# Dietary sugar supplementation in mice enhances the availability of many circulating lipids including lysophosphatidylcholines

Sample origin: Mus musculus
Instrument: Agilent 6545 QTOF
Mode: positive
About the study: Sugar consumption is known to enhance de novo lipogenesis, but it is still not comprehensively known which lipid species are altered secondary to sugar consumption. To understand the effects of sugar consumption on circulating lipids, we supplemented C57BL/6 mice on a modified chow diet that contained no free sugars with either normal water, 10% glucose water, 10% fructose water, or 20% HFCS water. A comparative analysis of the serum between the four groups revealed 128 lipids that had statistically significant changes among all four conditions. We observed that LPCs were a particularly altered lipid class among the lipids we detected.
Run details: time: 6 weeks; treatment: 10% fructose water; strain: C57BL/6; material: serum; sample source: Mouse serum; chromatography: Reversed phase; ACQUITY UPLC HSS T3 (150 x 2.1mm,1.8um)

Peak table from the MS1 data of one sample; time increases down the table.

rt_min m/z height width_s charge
1.82 171.1 1.5e3 5 -
1.82 473.1 4.7e2 6 -
1.83 583.9 2.2e3 8 -
1.83 538.3 5.2e2 8 -
1.83 280.3 5.2e2 17 -
1.83 209.2 5.0e2 21 -
1.83 452.2 5.0e2 8 -
1.84 221.2 5.5e2 6 -
1.84 669.0 3.9e2 6 -
1.84 804.5 3.7e2 11 -
1.85 347.2 8.7e2 5 -
1.85 257.2 6.1e2 4 -
1.85 279.3 3.7e2 4 -
1.86 175.1 8.4e2 8 -
1.86 689.9 5.0e2 9 -
1.86 240.2 7.2e2 5 -
1.86 197.2 6.9e2 7 -
1.87 274.2 1.2e3 5 -
1.87 250.2 1.1e3 8 -
1.87 211.2 1.1e3 8 -
1.87 667.9 6.7e2 8 -
1.87 280.3 4.1e2 3 -
1.87 166.1 3.6e2 4 -
1.88 200.2 2.1e3 4 -
1.88 368.3 1.2e3 8 -
1.88 193.2 1.2e3 6 -
1.88 512.3 5.7e2 5 -
1.88 261.1 4.5e2 2 -
1.89 239.2 1.1e3 6 -
1.89 398.3 9.2e2 7 1
1.89 357.2 6.6e2 4 -
1.89 248.2 5.3e2 8 -
1.89 279.2 5.0e2 7 -
1.89 267.2 3.5e2 5 -
1.89 760.5 3.5e2 13 -
1.90 373.2 8.3e2 6 -
1.90 486.4 3.4e2 3 -
1.90 713.4 2.0e3 5 1
1.90 351.2 9.9e2 6 -
1.90 660.4 4.9e2 2 -
1.90 711.9 4.8e2 3 -
1.90 711.4 3.7e2 10 -
1.91 193.2 1.1e3 2 -
1.91 425.3 1.0e3 6 -
1.91 689.4 5.8e2 10 -
1.92 467.3 3.7e2 6 -
1.94 163.1 9.1e2 6 -
1.94 201.1 3.5e2 4 -
1.95 446.3 1.5e3 7 -
1.95 189.1 8.3e2 6 -
1.95 1096.7 5.7e2 13 -
1.95 241.2 3.7e2 7 -
1.95 203.1 1.2e3 7 -
1.95 246.2 1.1e3 5 -
1.95 622.4 7.9e2 5 -
1.95 445.2 7.4e2 8 -
1.95 231.1 5.2e2 7 -
1.96 265.1 2.5e3 7 -
1.96 645.4 1.2e3 10 -
1.96 508.2 9.9e2 5 1
1.96 667.4 6.7e2 13 -
1.96 418.2 5.2e2 9 -
1.97 579.4 2.6e3 12 1
1.97 505.3 2.1e3 6 1
1.97 623.4 1.9e3 11 1
1.97 601.4 1.8e3 11 -
1.97 645.9 9.0e2 8 -
1.97 219.2 7.9e2 7 -
1.97 533.3 4.8e2 8 -
1.97 233.1 4.2e2 5 -
1.97 207.1 3.5e2 5 -
1.98 579.9 1.9e3 11 -
1.98 601.9 1.7e3 10 -
1.98 159.1 1.2e3 7 -
1.98 623.9 1.1e3 9 -
1.98 1052.6 1.0e3 11 -
1.98 1140.7 4.5e2 8 -
1.98 1097.7 4.4e2 9 -
1.98 1010.6 4.2e2 8 -
1.98 527.2 4.1e2 6 -
1.98 177.1 3.5e2 4 -
1.99 185.1 9.5e2 7 -
1.99 157.1 5.1e2 8 -
1.99 219.1 5.1e2 9 -
2.00 163.1 6.3e2 3 -
2.00 447.3 9.2e2 3 -
2.00 462.3 4.3e2 5 -
2.01 513.8 2.6e3 11 -
2.01 514.3 8.8e2 12 -
2.01 602.4 6.2e2 10 -
2.01 279.1 6.1e2 6 -
2.01 1053.6 5.9e2 11 -
2.01 966.6 5.3e2 10 -
2.02 1008.6 1.8e3 10 -
2.02 456.3 7.7e2 8 -
2.03 557.9 1.9e3 11 -
2.03 482.8 6.7e2 11 -
2.04 965.6 1.3e3 11 -
2.04 309.1 1.0e3 7 -
2.05 535.8 2.3e3 12 -
2.05 501.4 1.0e3 8 -
2.05 409.3 4.9e2 5 -
2.05 245.2 4.7e2 2 -
2.05 251.1 4.3e2 11 -
2.05 426.3 2.2e3 4 1
2.05 254.2 4.8e2 2 -
2.05 327.2 3.8e2 8 -
2.06 526.8 3.7e2 4 -
2.07 964.6 2.6e3 10 -
2.07 447.8 1.6e3 9 -
2.07 1009.6 9.0e2 10 -
2.07 504.8 6.1e2 11 -
2.07 237.1 3.5e2 4 -
2.08 491.8 2.5e3 9 -
2.08 426.3 1.5e3 3 -
2.08 536.3 7.9e2 11 -
2.08 303.2 5.3e2 4 -
2.08 267.2 5.0e2 8 -
2.08 483.3 4.9e2 7 -
2.08 483.4 4.4e2 7 -
2.10 438.8 9.2e2 9 -
2.10 357.2 7.2e2 7 -
2.10 470.3 7.0e2 12 -
2.10 416.8 8.7e2 9 -
2.10 254.2 5.3e2 3 -
2.11 425.3 1.6e3 10 -
2.11 460.8 8.0e2 10 -
2.11 253.2 7.8e2 6 -
2.11 446.3 4.2e2 7 -
2.12 469.8 1.8e3 10 -
2.12 386.3 5.9e2 6 -
2.12 584.3 3.4e2 8 -
2.13 247.2 7.9e2 4 -
2.14 425.8 8.3e2 10 -
2.14 445.6 6.3e2 22 -
2.14 572.4 4.6e2 10 -
2.14 258.2 4.4e2 4 -
2.15 292.2 3.9e2 3 -
2.15 444.3 3.9e2 6 -
2.15 226.2 3.6e2 6 -
2.16 417.3 5.6e2 7 -
2.16 401.2 4.1e2 5 -
2.16 804.5 3.8e2 11 -
2.17 560.3 8.4e2 6 -
2.17 249.2 3.9e2 6 -
2.17 368.3 3.7e2 5 -
2.17 214.9 3.6e2 6 -
2.18 225.1 3.7e2 4 -
2.18 588.8 3.5e2 12 -
2.19 230.2 3.5e2 8 -
2.20 514.4 8.1e2 9 1
2.20 946.8 8.6e2 120 -
2.20 485.4 6.1e2 7 -
2.20 630.4 6.0e2 8 -
2.20 268.2 4.6e2 7 -
2.20 237.2 4.1e2 10 -
2.20 542.3 3.9e2 4 -
2.20 255.2 3.9e2 8 -
2.20 251.2 3.7e2 5 -
2.20 892.5 3.4e2 11 -
2.21 559.4 7.5e2 10 -
2.22 317.2 4.3e2 5 -
2.24 484.3 1.7e3 6 -
2.24 502.3 8.9e2 8 -
2.24 558.4 2.4e3 8 -
2.24 158.2 4.7e2 6 -
2.25 244.3 2.2e3 8 1
2.25 269.2 9.6e2 6 -
2.27 389.3 4.3e2 10 -
2.28 415.2 1.0e3 7 -
2.28 551.3 5.2e2 8 -
2.28 595.4 4.6e2 7 -
2.29 484.4 1.3e3 6 -
2.29 725.5 7.2e2 11 -
2.30 240.2 2.2e3 5 1
2.30 272.3 8.4e2 2 -
2.30 484.0 7.8e2 16 -
2.30 288.3 3.4e2 3 -
2.31 725.0 1.1e3 7 1
2.31 225.2 4.8e2 5 -
2.32 498.8 1.7e3 5 -
2.32 996.6 5.2e2 5 -
2.32 440.9 4.9e2 45 -
2.32 320.2 4.0e2 3 -
2.33 272.3 1.3e3 3 1
2.33 483.6 1.1e3 12 1
2.33 499.3 9.5e2 6 -
2.33 267.2 9.1e2 7 -
2.33 507.3 4.1e2 6 -
2.33 668.5 4.0e2 6 -
2.34 302.2 1.3e3 7 -
2.34 446.0 5.9e2 8 -
2.34 254.3 4.9e2 7 -
2.34 236.2 3.6e2 5 -
2.36 285.2 6.0e2 4 -
2.38 480.3 2.1e3 8 1
2.39 374.9 2.0e3 184 -
2.39 335.2 5.0e2 34 -
2.39 256.2 4.9e2 6 -
2.40 616.5 1.5e3 11 1
